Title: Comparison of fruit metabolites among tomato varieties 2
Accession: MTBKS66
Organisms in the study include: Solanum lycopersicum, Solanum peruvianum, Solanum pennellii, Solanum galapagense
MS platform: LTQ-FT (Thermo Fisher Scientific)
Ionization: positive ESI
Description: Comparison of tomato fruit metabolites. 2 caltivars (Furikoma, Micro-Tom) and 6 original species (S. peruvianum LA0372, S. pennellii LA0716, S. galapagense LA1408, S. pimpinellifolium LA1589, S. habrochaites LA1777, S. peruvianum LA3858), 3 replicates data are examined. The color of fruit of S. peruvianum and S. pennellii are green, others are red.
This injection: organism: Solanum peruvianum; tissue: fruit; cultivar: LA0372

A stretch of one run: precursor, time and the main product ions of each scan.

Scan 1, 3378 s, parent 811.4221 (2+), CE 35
736.9472	100
680.3097	41
666.4172	15
788.3132	14
1165.5466	13
681.0881	11
722.8072	9
793.6895	8
1164.5181	8
1066.4113	7
1222.5425	5
728.0905	5
789.0095	4
737.9720	4

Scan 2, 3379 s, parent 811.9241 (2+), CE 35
737.1559	100
680.6808	57
738.0386	32
788.9901	31
666.6815	21
723.5316	14
1166.5256	13
681.4915	11
1165.5898	10
722.6491	7
728.0856	7
794.5470	7
1066.4080	7
1067.4948	6

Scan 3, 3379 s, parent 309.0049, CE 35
280.9907	100
245.0736	87
266.9780	35
203.0573	20
280.1186	15
265.9364	14
246.0752	13
201.9662	12
209.1255	9
243.9591	9
210.1107	8
176.0576	6
175.0916	4
282.0698	4

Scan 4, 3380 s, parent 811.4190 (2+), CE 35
736.7504	100
680.5720	57
737.4160	45
722.9639	21
788.3625	20
1165.4747	19
679.9384	15
666.4979	14
793.7054	12
1222.5266	10
1164.4937	9
1066.4503	9
788.9975	8
1166.5220	7

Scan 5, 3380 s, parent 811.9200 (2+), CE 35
737.3301	100
680.9246	53
736.6708	46
680.1794	27
788.8450	27
738.0455	22
666.9819	15
1166.5393	14
723.4712	14
1165.6205	13
666.2273	11
794.1977	10
789.5460	9
1223.5916	8

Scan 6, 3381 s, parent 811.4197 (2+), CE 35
736.7806	100
680.2085	53
737.4981	39
723.1765	18
1165.5321	18
788.2685	17
666.2593	16
681.0281	14
1164.6581	13
793.5800	10
1222.5098	9
788.9844	9
1066.4465	8
794.4393	6

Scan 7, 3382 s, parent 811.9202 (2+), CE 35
737.5504	100
736.8806	61
680.9700	47
680.2055	30
788.9510	29
723.5017	19
794.1481	18
1166.5496	18
1165.5490	17
666.7328	13
1223.6548	8
1164.5591	7
1066.4447	7
1222.6394	7

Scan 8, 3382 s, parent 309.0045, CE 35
280.9998	100
245.0363	86
266.9501	31
203.0119	19
244.1769	15
265.9932	14
201.9911	13
246.0848	13
279.9365	12
210.1562	11
209.0596	10
176.1192	5
175.0533	4
181.1700	3

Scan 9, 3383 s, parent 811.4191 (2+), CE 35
737.0508	100
680.2255	54
736.4360	26
788.2661	22
1165.5182	18
666.2480	16
722.7878	15
680.9402	15
1164.5151	12
793.5914	12
1222.5354	9
1066.4452	8
789.0251	7
1166.5298	6

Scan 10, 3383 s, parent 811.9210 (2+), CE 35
737.1729	100
680.6585	39
737.9630	18
788.8781	16
1166.4694	11
681.4174	9
723.5594	9
1165.5386	9
666.3002	9
794.5674	8
666.9815	7
1223.5630	6
679.7509	6
1066.4867	6

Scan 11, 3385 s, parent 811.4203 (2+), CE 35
736.9854	100
680.2209	48
1165.5326	16
736.3217	15
681.0096	14
788.2811	14
666.1115	10
722.8118	10
793.6443	9
1164.5337	9
1066.4290	9
737.9273	9
789.0193	8
1166.5076	6

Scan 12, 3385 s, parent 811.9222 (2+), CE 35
737.3204	100
680.8836	57
736.6624	43
738.0023	32
788.8627	28
680.1673	23
1166.5250	22
723.5723	17
1165.6206	17
666.5103	16
794.2044	15
722.7952	9
1223.4771	9
1066.5137	8

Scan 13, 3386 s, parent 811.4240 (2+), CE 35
736.7706	100
680.2818	57
737.4770	42
788.4992	21
1165.5192	19
666.3736	18
722.8159	16
681.0424	13
1222.5851	10
794.0564	10
1066.4738	8
1164.4590	7
1166.4141	6
1221.7302	6

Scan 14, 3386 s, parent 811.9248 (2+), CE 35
737.5368	100
736.8098	47
680.9752	44
788.9436	24
680.1990	23
1166.5050	14
666.8288	13
723.6216	10
1165.5209	10
794.4863	8
1066.5320	7
793.7957	6
722.9040	6
1067.4767	6

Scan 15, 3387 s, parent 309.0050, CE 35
281.0097	100
245.0825	90
266.9718	35
202.9452	19
280.1323	15
265.9256	14
246.1339	13
202.0199	10
244.0160	9
210.1738	9
209.0860	8
176.0908	5
175.0557	3
282.1163	3

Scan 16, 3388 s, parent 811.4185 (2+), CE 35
736.9197	100
680.6354	39
788.4668	18
679.9485	14
1165.4979	14
722.9644	13
666.1732	10
793.6432	9
1222.6046	7
1164.4872	7
1066.4874	6
737.9282	6
1221.7114	4
1065.4386	4

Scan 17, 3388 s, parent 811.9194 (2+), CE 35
737.5539	100
736.9053	69
680.9335	57
788.9831	32
680.2059	26
1166.5315	20
723.5920	14
666.9678	12
1165.5210	12
1223.4972	9
1164.6295	9
794.5463	7
728.6330	7
722.8610	7

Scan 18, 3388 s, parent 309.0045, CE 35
280.9852	100
245.0372	90
266.9885	36
202.9685	19
246.1258	15
265.9444	13
201.9844	12
244.0633	11
280.0091	10
210.0849	8
176.1180	6
209.1116	6
175.0240	5

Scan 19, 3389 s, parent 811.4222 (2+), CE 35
736.8342	100
680.4959	55
737.5674	29
788.5049	25
1165.5249	18
666.1863	15
722.7829	14
679.8377	13
793.7525	9
1164.4517	8
1222.5192	8
1066.4004	7
723.5015	6
667.0264	6

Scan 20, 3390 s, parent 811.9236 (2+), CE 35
737.3500	100
680.9405	55
736.7092	37
788.9976	29
738.0226	22
680.1503	21
1166.5812	20
794.1415	19
723.4848	16
666.9769	16
1165.5923	13
1067.4850	9
666.0455	8
1164.5100	7

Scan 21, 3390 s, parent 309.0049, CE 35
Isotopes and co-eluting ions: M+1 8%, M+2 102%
281.0469	100
245.0807	92
267.0066	31
203.0739	23
246.1333	15
244.1443	15
280.2066	12
265.9252	12
210.1547	12
201.9517	11
209.1490	10
175.0451	6
176.0132	4

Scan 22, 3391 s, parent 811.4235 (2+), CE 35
736.9582	100
680.2458	37
788.2851	14
681.0203	13
1165.5249	12
722.9459	11
793.6274	8
666.2690	8
1222.5378	6
737.9088	6
1164.5815	5
788.9669	5
1166.4995	5
1066.5129	4

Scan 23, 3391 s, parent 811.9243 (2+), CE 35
737.1473	100
680.9422	46
737.9736	24
680.1698	20
788.8672	17
1166.5542	16
794.1284	12
1165.4819	11
723.3067	9
666.8065	6
789.5386	6
1222.7042	6
666.1136	6
1164.5803	5

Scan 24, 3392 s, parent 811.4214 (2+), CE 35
736.9894	100
680.2438	42
1165.5342	19
788.5021	16
666.3495	14
680.9921	14
723.0112	13
736.3315	10
1164.4569	10
1066.4680	8
793.3272	7
737.9151	7
794.1422	7
1222.5225	6

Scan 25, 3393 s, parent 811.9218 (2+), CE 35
737.5124	100
736.7961	55
680.9678	50
788.9439	33
680.2369	32
666.8499	19
1166.5472	18
1165.6237	15
794.1329	15
723.5112	14
1223.4856	9
722.9008	8
1067.4417	7
1066.4983	6

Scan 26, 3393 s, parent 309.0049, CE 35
281.0233	100
245.0609	93
266.9719	41
203.0512	19
280.2122	17
246.1133	15
266.0009	13
201.9557	12
244.0201	11
209.0612	10
210.0919	9
176.0137	7
174.9724	4
181.1677	3

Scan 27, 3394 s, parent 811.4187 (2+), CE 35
736.7549	100
680.3538	66
737.4885	35
1165.5527	22
788.3309	16
666.2078	14
793.5806	13
1066.4749	10
722.8231	10
1222.6140	8
1164.5258	8
728.1373	8
1166.6036	7
667.0510	6

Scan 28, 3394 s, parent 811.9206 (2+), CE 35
737.3709	100
680.9554	52
736.6375	35
788.9908	27
680.1998	23
738.0408	23
1166.5958	13
1165.6355	13
667.0845	12
723.5101	12
1223.5398	9
794.5910	9
666.2404	8
722.7249	7

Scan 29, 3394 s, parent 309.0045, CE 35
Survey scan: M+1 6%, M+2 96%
281.0712	100
245.0649	91
266.9600	35
203.0363	22
280.1741	17
246.0432	14
244.0452	13
201.9622	13
265.9681	13
209.1016	9
210.0901	9
175.0198	6
282.0934	4
176.0066	4

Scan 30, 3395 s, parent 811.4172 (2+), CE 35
737.1467	100
680.5195	55
736.5391	34
1165.5389	20
788.5587	18
666.4031	17
679.8787	15
722.7892	15
1164.4883	11
793.6630	9
728.0298	8
1166.5608	7
1066.3522	7
1221.9146	6
